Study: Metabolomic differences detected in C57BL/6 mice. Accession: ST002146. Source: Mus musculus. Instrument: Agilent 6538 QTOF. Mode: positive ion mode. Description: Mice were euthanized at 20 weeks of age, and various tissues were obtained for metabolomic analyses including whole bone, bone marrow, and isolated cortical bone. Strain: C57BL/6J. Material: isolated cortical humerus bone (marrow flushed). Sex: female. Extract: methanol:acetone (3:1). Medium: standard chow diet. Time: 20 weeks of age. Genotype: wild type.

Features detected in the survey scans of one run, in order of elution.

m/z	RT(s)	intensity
242.922	10	3.0e3
430.908	11	1.1e4
362.924	11	1.1e4
148.110	11	1.0e4
212.140	11	9.5e3
132.984	11	9.4e3
184.977	11	7.2e3
634.865	11	7.1e3
770.841	11	5.4e3
256.957	11	5.0e3
216.918	11	3.2e3
431.060	11	2.4e3
389.243	11	2.0e3
240.224	11	1.8e3
329.100	11	1.7e3
608.875	11	1.7e3
366.950	11	1.7e3
369.258	11	1.6e3
498.891	12	9.2e3
838.824	12	5.0e3
131.959	12	4.7e3
289.119	12	3.2e3
152.115	12	3.1e3
974.801	12	2.9e3
245.095	12	2.6e3
200.950	12	2.3e3
101.114	12	2.1e3
104.104	12	1.8e3
1110.774	12	1.6e3
437.183	12	1.6e3
676.864	12	1.5e3
702.850	14	6.6e3
135.102	14	2.9e3
227.158	14	2.3e3
111.088	14	1.9e3
162.992	15	9.3e3
226.152	15	8.1e3
243.936	15	3.7e3
291.110	15	2.4e3
147.087	15	2.4e3
447.894	15	2.2e3
167.152	15	2.0e3
787.831	15	1.5e3
420.875	15	1.5e3
259.108	17	1.6e3
190.155	17	1.4e3
218.103	17	1.4e3
296.984	17	1.4e3
566.880	18	8.3e3
298.965	18	4.6e3
906.813	18	3.7e3
274.058	18	2.8e3
166.128	18	2.1e3
583.873	18	1.9e3
171.182	18	1.9e3
198.988	18	1.8e3
282.271	18	1.8e3
719.843	18	1.7e3
149.110	18	1.6e3
311.002	18	1.4e3
1042.786	19	2.0e3
296.289	19	2.0e3
162.123	21	1.1e4
198.125	21	3.4e3
128.140	21	2.3e3
217.097	22	7.8e3
288.150	22	2.1e3
167.147	22	1.4e3
175.030	23	4.9e3
130.155	23	4.2e3
268.958	23	3.6e3
188.026	23	3.1e3
262.129	23	2.1e3
118.120	25	7.0e3
107.070	25	4.1e3
106.062	25	3.3e3
104.958	25	2.8e3
106.955	25	2.3e3
317.116	25	1.7e3
126.973	25	1.6e3
447.901	25	1.6e3
437.190	25	1.4e3
746.881	25	1.4e3
107.965	26	5.3e3
676.873	26	1.4e3
273.160	26	1.4e3
134.093	27	8.7e3
184.977	27	8.2e3
298.022	27	2.4e3
227.950	27	2.3e3
323.039	27	2.0e3
120.078	27	1.7e3
388.935	27	1.4e3
135.001	29	8.0e3
204.058	29	3.1e3
160.031	29	2.5e3
190.039	29	2.4e3
331.204	29	2.2e3
515.882	29	2.0e3
312.033	29	1.9e3
177.010	29	1.8e3
320.949	29	1.5e3
161.013	30	4.0e3
163.130	30	2.2e3
355.141	30	1.7e3
349.176	30	1.6e3
540.878	30	1.4e3
121.086	32	6.5e3
215.119	32	3.5e3
369.258	32	1.7e3
303.135	32	1.4e3
162.996	33	9.3e3
174.010	33	1.8e3
198.993	33	1.6e3
333.150	33	1.4e3
164.139	34	4.1e3
431.060	34	2.4e3
126.969	34	1.6e3
217.103	36	8.7e3
231.053	36	4.0e3
213.007	36	2.6e3
252.965	36	2.2e3
315.187	36	1.7e3
338.958	36	1.5e3
172.984	36	1.4e3
664.874	36	1.4e3
295.087	37	6.1e3
305.154	37	4.8e3
255.054	37	3.4e3
291.116	37	3.2e3
366.956	37	1.9e3
317.116	37	1.8e3
651.855	37	1.7e3
311.923	37	1.6e3
296.990	37	1.5e3
336.944	37	1.4e3
341.260	37	1.4e3
231.058	38	3.5e3
289.119	38	2.4e3
191.024	38	2.1e3
502.923	38	1.6e3
319.145	40	2.8e3
233.072	40	2.4e3
284.326	40	2.1e3
165.009	40	2.0e3
178.154	40	1.7e3
158.013	40	1.6e3
267.113	40	1.4e3
343.216	41	2.2e3
241.039	41	1.6e3
337.097	41	1.4e3
214.136	42	7.5e3
139.121	42	2.3e3
262.129	42	1.5e3
213.144	42	1.5e3
268.257	44	2.0e3
192.155	45	2.2e3
259.108	46	1.4e3
682.358	52	1.6e3
553.251	53	5.3e3
659.281	53	2.2e3
667.360	53	1.8e3
637.383	55	2.2e3
332.325	56	4.4e3
552.310	60	1.1e4
397.195	60	1.0e4
536.278	60	9.8e3
447.283	60	9.8e3
846.433	60	9.4e3
478.313	60	9.1e3
277.210	60	8.9e3
440.352	60	8.2e3
535.384	60	8.0e3
295.111	60	7.9e3
387.188	60	7.2e3
179.140	60	6.6e3
105.068	60	6.5e3
403.227	60	6.2e3
421.225	60	6.2e3
384.305	60	6.0e3
312.359	60	5.7e3
176.141	61	1.1e4
658.505	61	9.7e3
128.140	61	9.3e3
718.500	61	9.2e3
164.139	61	9.0e3
859.490	61	8.6e3
909.345	61	8.3e3
409.171	61	8.1e3
315.156	61	8.1e3
200.231	61	7.4e3
674.477	61	7.3e3
691.454	61	7.1e3
259.108	61	7.1e3
240.176	61	6.9e3
182.113	61	6.8e3
166.083	61	6.8e3
210.144	61	6.5e3
854.538	61	5.8e3
686.534	61	5.7e3
196.128	61	5.6e3
284.326	61	5.4e3
271.147	61	5.4e3
634.217	61	5.3e3
391.153	61	5.0e3
296.205	61	4.4e3
810.512	63	9.6e3
688.385	63	9.1e3
301.122	63	8.4e3
702.527	63	7.0e3
593.187	63	5.5e3
476.254	63	2.7e3
305.130	64	9.5e3
106.062	64	6.7e3
497.145	64	5.6e3
435.178	64	4.5e3
168.097	66	5.9e3
368.223	66	3.6e3
172.130	67	8.4e3
852.595	67	4.3e3
730.557	67	4.1e3
588.208	68	1.1e4
377.173	68	1.1e4
716.543	68	4.7e3
156.996	68	4.0e3
241.996	68	3.2e3
297.086	68	2.8e3
796.651	68	2.2e3
354.244	70	6.9e3
606.217	70	5.4e3
158.959	70	2.5e3
475.253	71	7.8e3
703.237	71	2.8e3
296.199	71	2.2e3
232.149	72	9.6e3
775.444	72	8.5e3
263.200	72	4.5e3
502.276	72	4.4e3
513.413	72	3.6e3
104.104	72	2.7e3
618.446	75	7.8e3
646.600	75	6.5e3
632.624	75	6.4e3
628.598	75	5.9e3
598.484	75	5.7e3
186.109	75	2.7e3
645.592	75	2.7e3
548.533	76	9.7e3
650.630	76	8.7e3
672.618	76	8.3e3
566.541	76	7.2e3
557.439	76	5.2e3
622.605	76	3.9e3
774.582	76	2.8e3
166.128	76	2.8e3
760.572	76	2.8e3
460.382	76	2.7e3
612.493	76	2.6e3
751.498	78	8.8e3
152.115	78	7.0e3
589.525	78	4.9e3
302.191	78	3.8e3
458.250	78	3.2e3
656.525	78	2.9e3
278.225	78	2.6e3
974.693	78	2.5e3
528.262	79	9.8e3
473.261	79	7.4e3
628.493	79	6.8e3
642.503	79	6.7e3
634.445	79	5.6e3
176.150	79	5.2e3
253.158	79	4.9e3
300.175	79	4.0e3
500.298	79	3.8e3
926.594	79	3.7e3
110.056	79	3.5e3
282.183	79	3.2e3
436.086	79	2.9e3
818.611	79	2.1e3
412.321	79	2.0e3
250.196	79	1.9e3
548.313	81	7.9e3
310.218	81	7.7e3
620.567	81	6.4e3
220.013	81	5.6e3
158.149	81	5.3e3
238.138	81	4.0e3
235.115	81	3.9e3
546.303	81	3.8e3
331.204	81	3.5e3
433.215	81	3.2e3
128.069	81	3.1e3
193.024	81	2.6e3
224.122	81	2.2e3
573.432	81	2.2e3
178.117	81	2.2e3
121.037	82	1.0e4
337.123	82	9.5e3
113.031	82	7.4e3
242.093	82	7.3e3
882.571	82	5.7e3
210.109	82	5.6e3
429.365	82	4.0e3
206.035	82	3.1e3
469.176	82	2.5e3
700.547	82	2.0e3
132.099	83	6.7e3
686.534	83	5.6e3
162.012	83	4.9e3
678.466	83	4.8e3
472.149	83	3.5e3
697.366	83	2.6e3
251.060	83	2.5e3
222.071	83	2.4e3
672.302	83	2.4e3
335.108	83	2.1e3
373.178	83	2.0e3
667.459	85	9.6e3
230.034	85	9.5e3
315.137	85	4.2e3
675.326	85	3.9e3
144.099	85	3.5e3
458.071	85	3.4e3
820.463	85	2.7e3
399.214	85	2.7e3
379.127	85	2.6e3
178.991	86	7.5e3
328.230	86	7.2e3
372.252	86	7.0e3
297.086	86	5.6e3
531.120	86	5.1e3
719.348	86	5.0e3
474.101	86	3.5e3
329.150	86	3.3e3
371.239	86	3.3e3
617.461	86	3.0e3
508.146	86	2.9e3
569.101	86	2.4e3
244.116	86	2.3e3
375.210	86	2.1e3
228.155	86	2.1e3
343.042	86	2.1e3
550.244	86	1.9e3
325.030	87	8.3e3
364.164	87	6.7e3
531.128	87	6.0e3
401.051	87	4.5e3
553.103	87	4.5e3
591.080	87	4.2e3
534.106	87	4.0e3
258.096	87	2.3e3
467.017	87	2.3e3
305.009	87	2.3e3
750.525	89	7.5e3
722.495	89	4.6e3
145.044	89	3.1e3
706.108	89	2.8e3
539.092	89	1.7e3
301.122	90	8.7e3
341.113	90	6.9e3
284.179	90	5.9e3
240.176	90	5.6e3
241.996	90	4.8e3
476.057	90	3.1e3
508.045	90	2.7e3
576.033	90	2.3e3
481.192	90	2.0e3
809.571	90	1.7e3
101.058	91	4.6e3
727.449	91	3.8e3
167.026	91	3.6e3
740.526	91	2.8e3
691.454	91	2.4e3
821.589	91	2.2e3
314.212	91	1.8e3
385.137	93	9.9e3
377.207	93	9.4e3
763.376	93	4.1e3
552.073	93	2.4e3
849.412	93	2.2e3
269.072	93	1.8e3
226.100	94	8.8e3
414.266	94	8.4e3
661.480	94	4.4e3
621.434	94	4.3e3
354.034	94	3.2e3
854.565	94	2.3e3
532.323	96	7.3e3
469.056	96	5.4e3
794.551	96	3.6e3
416.207	96	3.5e3
357.025	96	3.4e3
355.226	96	3.1e3
860.498	96	3.1e3
513.058	96	2.5e3
525.221	96	1.7e3
504.297	97	5.6e3
820.592	97	3.8e3
291.050	97	2.8e3
